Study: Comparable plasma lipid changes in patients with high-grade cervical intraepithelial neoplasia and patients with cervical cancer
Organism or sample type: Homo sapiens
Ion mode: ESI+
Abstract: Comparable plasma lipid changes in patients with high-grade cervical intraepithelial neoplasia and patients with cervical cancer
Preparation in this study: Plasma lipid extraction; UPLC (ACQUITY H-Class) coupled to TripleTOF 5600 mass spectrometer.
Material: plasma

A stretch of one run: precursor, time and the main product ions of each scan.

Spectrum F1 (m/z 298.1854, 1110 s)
59.0599 (12); 191.1781 (24); 248.2363 (38); 248.2452 (38); 256.9622 (50); 266.2467 (62); 266.2582 (100); 298.1891 (24)

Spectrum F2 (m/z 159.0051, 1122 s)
54.9839 (3); 56.9680 (6); 57.9361 (6); 98.9738 (48); 98.9766 (100); 98.9991 (6); 99.9828 (5); 114.0671 (5)

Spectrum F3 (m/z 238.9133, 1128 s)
89.0600 (100); 133.0844 (76); 133.0925 (76); 177.1155 (49); 194.9238 (49); 195.1211 (49); 197.0918 (76); 197.1453 (49)

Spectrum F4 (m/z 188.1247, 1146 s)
56.0546 (5); 88.0218 (10); 146.0999 (10); 146.9156 (60); 146.9190 (100); 171.1034 (10); 188.1254 (30)

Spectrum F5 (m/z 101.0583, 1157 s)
55.0635 (20); 59.0653 (100); 59.0751 (39); 60.0499 (20); 60.0620 (20); 73.0544 (20); 82.9923 (20); 82.9987 (20); 83.0850 (39); 101.0622 (20)

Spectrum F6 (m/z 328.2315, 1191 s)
98.9851 (38); 174.9877 (58); 175.9928 (58); 252.0038 (58); 283.1759 (58); 311.2504 (58); 311.2579 (100); 328.2315 (100)

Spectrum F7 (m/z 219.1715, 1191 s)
98.9737 (28); 98.9765 (55); 98.9793 (45); 158.0108 (16); 158.9927 (100); 159.0034 (22); 159.0266 (34); 159.0301 (61); 159.0355 (50); 219.1734 (22)
